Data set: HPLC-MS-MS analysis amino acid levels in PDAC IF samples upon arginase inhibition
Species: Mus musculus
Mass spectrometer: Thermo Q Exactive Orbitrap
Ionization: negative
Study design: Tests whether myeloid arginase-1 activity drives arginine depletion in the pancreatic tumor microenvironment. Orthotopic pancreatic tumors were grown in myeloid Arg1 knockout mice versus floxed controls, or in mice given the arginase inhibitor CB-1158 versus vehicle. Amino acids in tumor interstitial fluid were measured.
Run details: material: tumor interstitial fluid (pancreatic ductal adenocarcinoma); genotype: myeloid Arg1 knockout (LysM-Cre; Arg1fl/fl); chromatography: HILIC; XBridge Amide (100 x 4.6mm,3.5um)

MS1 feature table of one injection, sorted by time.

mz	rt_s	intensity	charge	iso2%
162.8392	436	2.2e5	-	-
222.9687	436	1.5e5	-	-
245.0069	436	1.5e5	-	-
246.9918	436	1.4e5	-	-
214.9963	436	1.1e5	-	-
283.0683	436	1.1e5	-	-
239.0593	436	1.1e5	-	-
130.0146	436	1.0e5	-	-
110.0247	436	1.0e5	-	-
183.0066	436	9.8e4	-	-
154.0577	436	8.7e4	-	-
128.0717	436	8.1e4	-	-
156.0302	436	6.9e4	-	-
175.0248	436	6.6e4	-	-
135.9709	436	6.4e4	-	-
248.9733	436	5.9e4	-	-
143.0211	436	5.7e4	-	-
174.0772	436	5.5e4	-	-
166.8605	436	5.3e4	-	-
119.9468	436	5.0e4	-	-
96.9696	437	5.2e5	-	-
195.8108	437	4.6e5	-	-
190.0721	437	4.6e5	-	-
135.8948	437	4.4e5	-	-
89.4165	437	4.2e5	-	-
185.0431	437	3.0e5	-	-
151.0325	437	2.4e5	-	-
151.0197	437	2.0e5	-	-
132.9003	437	1.9e5	-	-
139.0167	437	1.8e5	-	-
242.0225	437	1.4e5	-	-
156.0666	437	1.4e5	-	-
175.0013	437	1.3e5	-	-
173.0956	438	4.3e5	-	-
88.6350	438	4.2e5	-	-
199.8050	438	3.7e5	-	-
89.0131	438	3.3e5	-	-
357.1055	438	3.3e5	-	-
193.0716	438	2.6e5	-	-
187.0348	438	2.5e5	-	-
215.0537	438	2.2e5	-	-
98.9666	438	1.7e5	-	-
148.9910	438	1.6e5	-	-
134.0471	438	1.2e5	-	-
156.0754	438	9.9e4	-	-
148.9801	440	5.0e5	-	-
164.9542	440	3.9e5	-	-
277.0241	440	3.4e5	-	-
307.0348	440	2.1e5	-	-
231.0275	440	2.0e5	-	-
241.0572	440	1.7e5	-	-
263.0590	440	1.2e5	-	-
252.9792	440	8.8e4	-	-
126.0309	440	8.1e4	-	-
297.2436	440	5.4e4	-	-
247.0135	441	4.0e5	-	-
152.0233	441	3.7e5	-	-
185.0123	441	1.8e5	-	-
191.0381	441	1.5e5	-	-
187.3101	441	7.1e4	-	-
186.1137	441	5.5e4	-	-
146.0460	442	1.3e5	-	-
222.0114	444	3.0e5	-	-
114.0243	444	2.1e5	-	-
89.4183	444	1.8e5	-	-
214.0218	444	1.7e5	-	-
331.1166	444	1.7e5	-	-
172.9858	445	4.9e5	-	-
135.0271	445	3.2e5	-	-
302.0550	445	1.8e5	-	-
155.0098	445	1.4e5	-	-
149.9945	445	1.3e5	-	-
207.0775	445	1.0e5	-	-
80.9752	447	2.1e5	-	-
92.0342	447	1.7e5	-	-
243.9680	447	1.0e5	-	-
159.0298	447	7.7e4	-	-
102.9568	448	1.2e5	-	-
231.0454	448	1.0e5	-	-
202.9874	449	5.1e5	-	-
128.9596	449	4.3e5	-	-
163.0612	449	3.3e5	-	-
242.0784	449	1.4e5	-	-
125.9000	449	1.2e5	-	-
232.9980	449	1.2e5	-	-
188.9718	449	9.6e4	-	-
118.9308	449	9.4e4	-	-
119.9469	449	4.1e4	-	-
123.9021	451	3.6e5	-	-
229.0483	451	2.3e5	-	-
140.9861	451	1.8e5	-	-
99.0450	451	9.2e4	-	-
165.0227	451	8.2e4	-	-
221.0662	451	7.8e4	-	-
250.9816	451	5.9e4	-	-
214.0486	451	5.5e4	-	-
123.0614	451	5.2e4	-	-
185.0036	451	3.5e4	-	-
402.0067	451	3.2e4	-	-
146.9659	451	2.8e4	-	-
305.0181	452	9.4e4	-	-
231.0360	452	7.2e4	-	-
149.0456	452	7.0e4	-	-
198.0748	452	7.0e4	-	-
139.1089	452	6.6e4	-	-
283.1035	452	6.0e4	-	-
185.0432	452	5.9e4	-	-
295.0856	452	5.3e4	-	-
85.9999	452	5.1e4	-	-
85.0048	452	5.0e4	-	-
288.0765	452	4.6e4	-	-
226.0752	452	4.4e4	-	-
295.0937	452	3.5e4	-	-
136.1012	454	4.3e5	-	-
212.0903	454	1.5e5	-	-
228.0644	454	1.5e5	-	-
235.0816	454	1.4e5	-	-
192.9585	454	1.1e5	-	-
172.0981	454	6.9e4	-	-
136.1075	454	6.7e4	-	-
84.0094	454	4.3e4	-	-
138.1109	454	3.8e4	-	-
152.9959	455	4.8e5	-	-
141.0104	455	7.1e4	-	-
143.0544	455	4.4e4	-	-
224.9782	455	3.9e4	-	-
135.0978	455	3.3e4	-	-
159.0858	455	2.4e4	-	-
118.9695	457	1.5e5	-	-
201.1132	457	7.1e4	-	-
262.9894	457	6.4e4	-	-
212.0234	457	5.3e4	-	-
209.0042	457	4.9e4	-	-
156.9971	457	4.7e4	-	-
290.0520	457	4.3e4	-	-
200.0200	457	4.2e4	-	-
156.0304	457	3.7e4	-	-
241.0306	457	2.6e4	-	-
88.8490	458	4.2e5	-	-
227.0593	458	3.0e5	-	-
89.2009	458	2.8e5	-	-
132.9464	458	2.2e5	-	-
89.0536	458	1.9e5	-	-
312.1302	458	1.2e5	-	-
110.0247	458	8.9e4	-	-
285.0939	458	7.7e4	-	-
89.0821	458	6.0e4	-	-
203.0232	458	5.0e4	-	-
199.0978	458	4.2e4	-	-
77.0285	458	2.8e4	-	-
143.9915	458	2.6e4	-	-
132.0940	458	2.4e4	-	-
116.9725	460	4.7e5	-	-
310.1145	460	3.4e5	1	-
282.0844	460	3.2e5	-	-
283.0782	460	2.0e5	-	-
222.0982	460	1.5e5	-	-
220.0827	460	1.3e5	-	-
134.8652	460	1.1e5	-	-
236.0049	460	1.1e5	-	-
246.0207	460	9.6e4	-	-
217.0830	460	7.6e4	-	-
183.0067	460	7.2e4	-	-
212.0164	460	6.6e4	-	-
100.0404	460	6.4e4	-	-
136.9912	460	6.2e4	-	-
147.0662	460	5.8e4	-	-
100.0039	460	5.7e4	-	-
112.0234	460	5.6e4	-	-
253.0309	460	5.2e4	-	-
121.0392	460	4.7e4	-	-
220.9959	460	4.7e4	-	-
192.0335	460	4.4e4	-	-
235.9737	460	4.1e4	-	-
206.0024	460	3.5e4	-	-
209.0488	460	3.4e4	-	-
222.0451	460	3.4e4	-	-
94.9906	460	3.3e4	-	-
214.0128	460	3.1e4	-	-
244.0229	460	3.1e4	-	-
75.0220	460	2.8e4	-	-
120.0203	460	2.8e4	-	-
187.0191	460	2.5e4	-	-
149.0608	460	2.3e4	-	-
153.0542	461	3.9e5	-	-
243.0621	461	3.8e5	-	-
156.0534	461	3.8e5	-	-
87.0454	461	3.2e5	-	-
83.0254	461	3.0e5	-	-
236.0605	461	2.2e5	1	-
185.0221	461	2.1e5	-	-
252.0345	461	1.8e5	-	-
375.1478	461	1.7e5	-	-
201.0537	461	1.7e5	-	-
230.0469	461	1.5e5	-	-
280.0672	461	1.4e5	-	-
130.0146	461	1.4e5	-	-
125.9002	461	1.2e5	-	-
369.1341	461	1.2e5	-	-
248.9733	461	1.0e5	-	-
346.0850	461	1.0e5	-	-
165.0771	461	9.6e4	-	-
340.1252	461	8.8e4	-	-
203.0506	461	6.4e4	-	-
250.0455	461	6.4e4	-	-
340.0712	461	6.3e4	-	-
311.0619	461	6.2e4	-	-
377.1636	461	5.9e4	-	-
312.0472	461	5.6e4	-	-
223.9967	461	4.9e4	-	-
227.9903	461	4.7e4	-	-
320.9974	461	3.7e4	-	-
255.1086	461	3.6e4	-	-
308.0626	461	3.2e4	-	-
190.0357	462	3.4e5	-	-
89.1129	462	3.2e5	-	-
241.0929	462	2.8e5	-	-
89.0350	462	2.6e5	-	-
296.0987	462	2.3e5	-	-
328.0742	462	2.0e5	-	-
322.0603	462	1.2e5	1	-
306.1260	462	1.2e5	-	-
238.9939	462	1.1e5	-	-
211.0824	462	1.0e5	-	-
299.0063	462	1.0e5	-	-
314.9801	462	9.5e4	-	-
298.1145	462	9.1e4	-	-
300.1123	462	8.8e4	-	-
293.0515	462	6.7e4	-	-
213.0435	462	6.0e4	-	-
292.0926	462	5.3e4	-	-
126.0197	462	5.2e4	-	-
188.0201	462	4.9e4	-	-
266.0518	462	4.8e4	-	-
254.9677	462	4.6e4	-	-
132.9675	462	4.4e4	-	-
336.9713	462	3.6e4	-	-
105.0508	462	3.4e4	-	-
396.9838	462	3.1e4	-	-
249.0251	464	2.4e5	-	-
267.0356	464	2.0e5	-	-
227.0772	464	1.2e5	-	-
367.1360	464	8.7e4	-	-
128.0284	464	8.1e4	-	-
152.0484	464	6.6e4	-	-
134.9435	464	6.5e4	-	-
162.0773	464	6.4e4	-	-
144.0302	464	6.2e4	-	-
89.4181	464	5.9e4	-	-
136.8631	464	3.9e4	-	-
174.9925	464	3.6e4	-	-
171.8742	464	3.2e4	-	-
89.0475	465	4.3e5	-	-
211.0014	465	6.5e4	-	-
173.0264	465	5.0e4	-	-
141.0616	465	4.2e4	-	-
94.0296	465	2.9e4	-	-
194.9556	465	2.3e4	-	-
349.1256	467	2.5e5	1	-
280.1037	467	1.5e5	-	-
104.0353	467	6.5e4	-	-
156.0051	467	2.9e4	-	-
92.0344	468	1.5e5	-	-
351.1413	468	1.3e5	-	-
338.0730	468	9.5e4	-	-
169.8775	468	8.4e4	-	-
286.0244	468	3.0e4	-	-
187.9910	468	1.9e4	-	-
210.0383	470	1.8e5	-	-
124.0403	470	1.7e5	-	-
319.0786	470	1.5e5	-	-
158.1186	470	1.1e5	-	-
257.0779	470	1.0e5	-	-
185.9941	470	9.3e4	-	-
167.8777	470	9.2e4	-	-
127.0514	470	9.0e4	-	-
141.0219	470	8.8e4	-	-
279.0599	470	7.2e4	-	-
262.1295	470	6.6e4	-	-
203.0674	470	5.7e4	-	-
213.0129	470	5.4e4	-	-
158.9949	470	5.1e4	-	-
164.0121	470	5.0e4	-	-
224.0233	470	5.0e4	-	-
158.9391	470	4.4e4	-	-
317.0628	470	3.8e4	-	-
201.9680	470	3.7e4	-	-
187.0725	471	3.2e5	1	-
201.0255	471	2.9e5	1	-
266.0699	471	1.8e5	-	-
129.0324	471	1.3e5	-	-
288.0707	471	1.2e5	-	-
141.0114	471	1.1e5	-	-
189.0405	471	1.1e5	-	-
202.1085	471	8.7e4	-	-
272.0968	471	8.7e4	-	-
116.0254	471	4.0e4	-	-
100.0120	471	3.2e4	-	-
115.0594	471	2.8e4	-	-
308.0988	472	2.4e5	-	-
365.1206	472	1.2e5	-	-
278.0435	472	9.8e4	-	-
175.0013	472	9.7e4	-	-
262.0695	472	6.8e4	-	-
89.0427	472	5.3e4	-	-
126.0560	472	4.4e4	-	-
326.1103	472	4.3e4	-	-
120.0165	472	3.6e4	-	-
286.0818	472	3.3e4	-	-
218.1398	472	3.1e4	-	-
272.0541	474	3.9e5	1	31
89.0022	474	3.8e5	-	-
187.0976	474	3.3e5	-	-
89.0480	474	3.2e5	-	-
189.0905	474	2.8e5	-	-
198.0747	474	2.2e5	-	-
223.0199	474	2.1e5	-	-
214.0487	474	1.8e5	-	-
141.0227	474	1.1e5	-	-
236.0775	474	9.3e4	-	-
204.0884	474	8.9e4	-	-
220.0624	474	7.1e4	-	-
128.0756	474	5.9e4	-	-
185.0821	474	4.4e4	-	-
338.1093	474	3.5e4	-	-
77.0286	474	3.0e4	-	-
361.0924	475	2.8e5	-	-
352.1220	475	2.0e5	-	-
181.9660	475	1.5e5	-	-
196.0726	475	1.3e5	-	-
197.9399	475	1.2e5	-	-
212.0596	475	8.4e4	-	-
161.0092	475	6.1e4	-	-
138.9876	475	5.7e4	-	-
90.0305	475	5.5e4	-	-
216.0360	475	4.9e4	-	-
433.9751	475	4.7e4	-	-
199.9369	475	4.1e4	-	-
95.0249	475	3.8e4	-	-
75.0220	475	2.7e4	-	-
121.0822	476	4.0e5	-	-
89.0148	476	2.2e5	-	-
297.9727	476	1.6e5	-	-
173.0569	476	1.6e5	-	-
304.0342	476	6.5e4	-	-
207.0139	476	4.9e4	-	-
216.9940	476	3.6e4	-	-
124.0435	478	5.5e5	-	-
134.0282	478	1.1e5	-	-
396.0189	478	4.8e4	-	-
144.0455	478	4.7e4	-	-
123.7192	479	3.2e5	3	-
124.2973	479	2.3e5	-	-
281.9967	479	1.9e5	-	-
208.1190	479	1.3e5	-	-
123.3672	479	1.0e5	-	-
124.6525	479	9.6e4	-	-
81.9532	479	9.4e4	-	-
166.0292	479	8.2e4	-	-
254.0337	479	7.8e4	-	-
116.1062	479	7.3e4	-	-
193.0717	479	6.1e4	-	-
313.0349	479	5.4e4	-	-
63.9617	479	3.8e4	-	-
77.0157	479	2.6e4	-	-
64.9702	479	2.3e4	-	-
131.0460	481	2.3e5	-	-
334.0815	481	2.0e5	-	-
499.0514	481	1.7e5	-	-
89.1999	481	9.9e4	-	-
346.9904	481	9.4e4	-	-
134.8947	481	9.2e4	-	-
117.0690	481	8.0e4	-	-
223.9821	481	5.1e4	-	-
208.0063	481	4.0e4	-	-
124.2957	482	3.3e5	-	-
123.7204	482	2.7e5	3	-
119.9763	482	2.6e5	-	-
163.0249	482	1.7e5	-	-
173.0820	482	1.7e5	-	-
174.0408	482	1.6e5	-	-
374.0371	482	1.5e5	-	-
253.0928	482	1.4e5	-	-
181.0289	482	1.3e5	-	-
106.9807	482	1.3e5	-	-
171.0664	482	9.8e4	-	-
93.9725	482	8.7e4	-	-
128.0070	482	7.4e4	-	-
279.0354	482	6.3e4	-	-
259.1298	482	6.0e4	-	-
315.0503	482	5.8e4	-	-
61.0202	482	5.1e4	-	-
191.9947	482	4.9e4	-	-
298.0238	484	4.9e5	-	-
123.8617	484	3.4e5	-	-
297.0465	484	1.8e5	-	-
123.3656	484	1.8e5	-	-
124.6543	484	1.7e5	-	-
287.1281	484	1.5e5	-	-
175.0144	484	8.8e4	-	-
